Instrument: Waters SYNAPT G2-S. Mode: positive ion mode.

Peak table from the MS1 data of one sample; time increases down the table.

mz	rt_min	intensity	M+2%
131.951	1.02	4.1e2	-
205.094	1.02	3.4e2	-
172.097	1.08	2.0e3	-
101.060	1.08	1.9e3	-
240.084	1.08	1.9e3	-
184.108	1.08	1.8e3	-
222.074	1.08	1.6e3	-
194.080	1.08	1.5e3	-
143.034	1.08	1.3e3	-
177.066	1.08	1.2e3	-
148.062	1.08	9.9e2	-
167.071	1.08	8.8e2	-
178.051	1.08	7.0e2	-
308.085	1.08	5.0e2	-
149.022	1.16	1.8e3	-
230.138	1.16	1.6e3	-
353.084	1.16	1.6e3	-
163.087	1.16	1.5e3	-
122.026	1.16	1.4e3	-
168.029	1.16	1.4e3	-
236.016	1.16	1.2e3	-
151.039	1.16	7.3e2	-
347.035	1.16	5.9e2	-
258.112	1.16	5.0e2	-
250.073	1.16	4.0e2	-
125.986	1.16	3.7e2	-
112.051	1.21	1.8e3	-
191.037	1.21	1.5e3	-
184.097	1.21	1.1e3	-
267.077	1.21	1.0e3	-
211.107	1.21	9.4e2	-
280.093	1.21	7.8e2	-
201.037	1.21	6.7e2	-
193.929	1.21	6.5e2	-
313.081	1.21	5.7e2	-
186.148	1.21	4.8e2	-
195.086	1.21	4.2e2	-
177.957	1.21	3.3e2	-
185.092	1.29	1.8e3	-
196.059	1.29	1.4e3	-
167.082	1.29	1.3e3	-
185.042	1.29	1.2e3	-
229.032	1.29	1.2e3	-
213.087	1.29	1.2e3	-
237.087	1.29	8.2e2	-
159.957	1.29	4.4e2	-
153.912	1.29	4.0e2	-
197.901	1.29	3.6e2	-
268.103	1.35	1.8e3	-
151.061	1.35	1.6e3	-
222.038	1.35	1.1e3	-
169.049	1.35	8.9e2	-
263.137	1.35	5.3e2	-
143.002	1.35	5.0e2	-
144.992	1.35	4.6e2	-
139.988	1.35	3.3e2	-
269.161	1.41	5.6e2	-
140.082	1.48	2.0e3	-
186.056	1.48	1.0e3	-
195.912	1.48	8.6e2	-
250.961	1.48	5.5e2	-
126.972	1.48	4.9e2	-
279.094	1.54	2.0e3	-
159.066	1.54	1.9e3	-
365.043	1.54	1.9e3	-
113.964	1.54	1.3e3	-
255.095	1.54	9.2e2	-
413.265	1.54	5.2e2	-
137.988	1.62	1.0e3	-
128.071	1.62	9.1e2	-
156.064	1.68	1.8e3	-
144.066	1.68	1.8e3	-
180.981	1.68	1.3e3	-
251.008	1.68	7.3e2	-
158.081	1.76	2.0e3	-
222.077	1.76	1.7e3	-
244.062	1.82	1.4e3	-
356.096	1.88	1.9e3	-
241.069	1.88	1.8e3	-
415.118	1.88	1.7e3	-
382.111	1.88	1.6e3	-
274.093	1.88	1.6e3	-
162.091	1.88	1.4e3	-
122.060	1.88	1.2e3	-
169.049	1.96	2.0e3	-
396.127	1.96	2.0e3	-
264.086	1.96	1.9e3	-
156.102	1.96	1.9e3	-
191.081	1.96	1.9e3	-
236.128	1.96	1.9e3	-
212.128	1.96	1.6e3	-
297.092	1.96	1.5e3	-
292.117	1.96	1.5e3	-
238.143	1.96	1.3e3	-
369.115	2.02	2.0e3	-
384.129	2.02	1.8e3	-
267.082	2.02	1.7e3	-
216.102	2.02	1.6e3	-
351.105	2.02	1.6e3	-
250.070	2.02	1.5e3	-
257.081	2.02	1.2e3	-
274.108	2.10	2.0e3	-
119.050	2.10	1.9e3	-
210.076	2.10	1.7e3	-
371.095	2.10	1.7e3	-
326.160	2.10	1.7e3	-
208.061	2.10	1.4e3	-
278.138	2.10	1.3e3	-
320.113	2.10	1.2e3	-
183.064	2.16	1.9e3	-
161.060	2.16	1.7e3	-
245.079	2.16	1.1e3	-
189.091	2.24	1.9e3	-
121.065	2.24	1.9e3	-
330.135	2.24	1.8e3	-
293.100	2.24	1.7e3	-
177.091	2.24	1.3e3	-
421.110	2.36	1.8e3	-
119.086	2.36	1.3e3	-
275.090	2.36	1.3e3	-
323.109	2.44	1.9e3	-
247.095	2.44	1.7e3	-
286.109	2.44	1.5e3	-
308.149	2.44	1.4e3	-
302.100	2.44	1.4e3	-
351.140	2.44	1.2e3	-
271.113	2.44	9.6e2	-
187.075	2.44	9.2e2	-
426.143	2.44	8.0e2	-
449.104	2.50	2.0e3	-
284.148	2.50	1.9e3	-
277.106	2.50	1.7e3	-
305.098	2.50	1.7e3	-
113.986	2.50	1.7e3	-
203.070	2.50	1.5e3	-
433.108	2.50	1.3e3	-
453.135	2.50	1.2e3	-
237.110	2.50	1.1e3	-
291.121	2.50	1.1e3	-
182.081	2.50	1.1e3	-
253.141	2.50	9.0e2	-
288.121	2.50	7.6e2	-
121.101	2.58	1.7e3	-
441.136	2.58	1.3e3	-
419.093	2.58	1.1e3	-
229.086	2.58	1.0e3	-
243.063	2.58	8.4e2	-
299.145	2.63	1.2e3	-
193.122	2.63	1.2e3	-
103.055	2.63	1.0e3	-
303.126	2.63	1.0e3	-
159.081	2.63	7.2e2	-
211.094	2.71	1.4e3	-
163.112	2.71	1.0e3	-
365.120	2.71	1.0e3	-
173.096	2.71	1.0e3	-
211.109	2.71	8.5e2	-
105.070	2.77	1.5e3	-
489.194	2.77	1.3e3	-
217.122	2.77	1.0e3	-
155.086	2.83	1.9e3	-
141.070	2.83	1.8e3	-
128.062	2.83	1.6e3	-
203.107	2.83	1.5e3	-
197.080	2.83	1.5e3	-
143.085	2.83	1.3e3	-
179.107	2.83	1.1e3	-
205.122	2.83	9.8e2	-
417.116	2.83	8.4e2	-
109.101	2.83	6.8e2	-
219.101	2.91	2.0e3	-
263.127	2.91	1.7e3	-
235.132	2.91	1.2e3	-
261.075	2.91	7.7e2	-
133.102	2.97	1.7e3	-
151.112	2.97	9.8e2	-
299.088	2.97	9.7e2	-
342.134	2.97	8.3e2	-
401.135	2.97	7.4e2	-
187.125	2.97	5.5e2	-
467.151	3.05	1.7e3	-
163.039	3.05	1.5e3	-
287.125	3.05	1.2e3	-
367.098	3.05	9.7e2	-
447.125	3.05	7.3e2	-
116.071	3.05	6.5e2	-
325.162	3.05	5.8e2	-
285.076	3.05	4.3e2	-
172.976	3.11	1.8e3	-
247.133	3.11	1.8e3	-
399.163	3.11	1.7e3	-
275.128	3.11	1.5e3	-
469.166	3.11	1.1e3	-
273.077	3.11	9.8e2	-
245.081	3.11	8.6e2	-
348.146	3.11	6.6e2	-
445.167	3.11	5.7e2	-
141.019	3.11	4.4e2	-
300.123	3.11	4.4e2	-
193.050	3.19	2.0e3	-
195.100	3.19	1.8e3	-
271.153	3.19	1.2e3	-
353.121	3.19	1.1e3	-
243.120	3.19	9.7e2	-
408.129	3.19	6.6e2	-
160.076	3.25	1.7e3	-
405.115	3.25	1.0e3	-
132.081	3.25	8.4e2	-
301.106	3.25	5.6e2	-
449.142	3.25	4.9e2	-
473.197	3.30	1.5e3	-
303.079	3.30	8.8e2	-
374.253	3.30	8.7e2	-
122.027	3.30	4.6e2	-
138.055	3.30	4.5e2	-
250.112	3.38	1.6e3	-
225.124	3.38	1.1e3	-
401.113	3.38	8.4e2	-
414.269	3.38	5.4e2	-
269.135	3.44	1.2e3	-
319.116	3.44	1.1e3	-
455.188	3.44	6.4e2	-
209.939	3.44	4.8e2	-
385.112	3.52	1.4e3	-
233.083	3.52	3.9e2	-
152.986	3.52	3.7e2	-
215.069	3.58	1.9e3	-
222.111	3.58	4.8e2	-
282.221	3.58	3.8e2	-
451.117	3.58	2.6e2	-
231.137	3.66	1.9e3	-
133.102	3.66	1.8e3	-
183.100	3.66	1.7e3	-
461.104	3.66	1.4e3	-
417.114	3.66	8.1e2	-
407.096	3.66	6.2e2	-
241.086	3.66	5.4e2	-
233.120	3.66	4.3e2	-
171.100	3.66	4.2e2	-
386.144	3.66	3.6e2	-
153.022	3.66	2.6e2	-
401.141	3.71	1.3e3	-
153.055	3.71	1.1e3	-
237.113	3.71	4.2e2	-
279.158	3.71	3.1e2	-
335.147	3.77	1.0e3	-
191.940	3.77	9.6e2	-
205.122	3.77	5.4e2	-
293.140	3.77	4.4e2	-
217.085	3.85	2.0e3	-
443.152	3.85	1.6e3	-
263.090	3.85	1.6e3	-
421.110	3.85	1.5e3	-
410.147	3.85	1.0e3	-
450.176	3.85	9.8e2	-
153.069	3.85	8.2e2	-
152.063	3.85	6.7e2	-
266.108	3.85	4.8e2	-
423.125	3.91	1.6e3	-
405.117	3.91	1.2e3	-
199.180	3.91	9.4e2	-
214.916	3.91	3.1e2	-
103.956	3.91	2.6e2	-
136.931	3.99	8.6e2	-
385.146	4.05	1.9e3	-
256.099	4.05	5.8e2	-
235.169	4.05	5.7e2	-
207.107	4.05	4.6e2	-
297.183	4.05	4.0e2	-
101.940	4.05	2.8e2	-
140.068	4.12	1.7e3	-
161.060	4.12	1.5e3	-
182.058	4.12	1.2e3	-
177.091	4.12	1.1e3	-
277.141	4.12	1.1e3	-
326.195	4.12	8.1e2	-
195.101	4.12	7.6e2	-
435.126	4.12	7.3e2	-
156.042	4.12	5.6e2	-
275.091	4.12	3.6e2	-
124.956	4.12	3.5e2	-
473.196	4.18	1.6e3	-
431.131	4.18	1.3e3	-
451.192	4.18	1.3e3	-
141.959	4.18	1.1e3	-
249.109	4.18	8.0e2	-
363.215	4.18	7.6e2	-
269.190	4.18	6.3e2	-
192.948	4.18	4.9e2	-
215.127	4.24	1.9e3	-
221.078	4.24	1.8e3	-
237.110	4.24	5.1e2	-
135.992	4.24	3.3e2	-
249.074	4.24	3.2e2	-
283.094	4.32	1.7e3	-
159.117	4.32	1.2e3	-
223.130	4.32	8.4e2	-
157.101	4.32	5.9e2	-
317.136	4.32	5.3e2	-
110.976	4.32	3.7e2	-
161.133	4.32	3.1e2	-
187.111	4.32	3.1e2	-
400.080	4.38	1.9e3	-
385.146	4.38	1.6e3	-
247.131	4.38	1.4e3	-
275.127	4.38	1.1e3	-
153.128	4.38	9.2e2	-
294.169	4.38	6.1e2	-
463.116	4.38	4.7e2	-
220.111	4.38	4.6e2	-
124.086	4.38	2.5e2	-
149.133	4.46	1.7e3	-
147.117	4.46	1.5e3	-
137.060	4.46	1.4e3	-
301.161	4.46	1.3e3	-
409.183	4.46	1.1e3	-
273.109	4.46	9.8e2	-
243.063	4.46	3.5e2	-
253.141	4.51	1.6e3	-
253.194	4.51	1.6e3	-
451.153	4.51	1.0e3	-
177.127	4.51	8.7e2	-
167.917	4.51	8.2e2	-
181.933	4.51	5.4e2	-
251.092	4.51	5.1e2	-
207.111	4.51	4.4e2	-
235.132	4.59	1.9e3	-
370.221	4.59	1.3e3	-
229.122	4.59	1.3e3	-
130.967	4.59	8.2e2	-
214.917	4.59	4.2e2	-
167.087	4.59	2.8e2	-
213.091	4.59	2.5e2	-
116.951	4.59	2.4e2	-
229.140	4.65	1.7e3	-
364.059	4.65	1.3e3	-
291.120	4.65	1.1e3	-
147.080	4.65	1.0e3	-
144.992	4.65	8.8e2	-
311.144	4.65	5.9e2	-
445.134	4.65	4.1e2	-
129.070	4.65	3.8e2	-
193.086	4.65	3.8e2	-
261.131	4.65	3.4e2	-
356.242	4.71	8.4e2	-
245.894	4.71	7.0e2	-
209.938	4.71	6.8e2	-
250.899	4.71	5.0e2	-
131.951	4.71	5.0e2	-
110.009	4.71	4.6e2	-
213.923	4.71	3.6e2	-
453.171	4.71	2.7e2	-
177.958	4.71	2.6e2	-
149.906	4.71	2.0e2	-
191.143	4.79	1.8e3	-
268.910	4.79	1.2e3	-
213.110	4.79	3.8e2	-
239.057	4.79	3.0e2	-
220.935	4.79	2.3e2	-
373.146	4.84	7.7e2	-
392.131	4.84	4.6e2	-
184.885	4.84	3.7e2	-
151.112	4.84	3.6e2	-
158.003	4.84	3.3e2	-
166.958	4.84	3.3e2	-
487.231	4.84	2.3e2	-
165.091	4.92	1.8e3	-
247.132	4.92	1.5e3	-
111.969	4.92	2.7e2	-
180.101	4.98	1.9e3	-
289.102	4.98	1.7e3	-
191.106	4.98	1.4e3	-
236.938	4.98	1.0e3	-
149.096	4.98	9.7e2	-
208.943	4.98	8.7e2	-
117.935	4.98	8.6e2	-
376.186	4.98	8.5e2	-
159.957	4.98	8.5e2	-
192.949	4.98	5.8e2	-
181.087	4.98	3.3e2	-
191.934	4.98	2.4e2	-
190.933	5.06	1.9e3	-
305.185	5.06	9.8e2	-
158.961	5.06	9.0e2	-
112.956	5.06	9.0e2	-
142.966	5.06	7.5e2	-
223.907	5.06	5.0e2	-
467.188	5.06	4.8e2	-
459.141	5.06	4.1e2	-
269.910	5.06	3.1e2	-
189.054	5.06	2.9e2	-
135.044	5.06	2.2e2	-
150.914	5.06	1.9e2	-
126.972	5.12	1.2e3	-
218.928	5.12	9.4e2	-
370.221	5.12	8.4e2	-
177.055	5.12	7.6e2	-
138.962	5.12	2.6e2	-
429.173	5.17	1.7e3	-
125.987	5.17	1.3e3	-
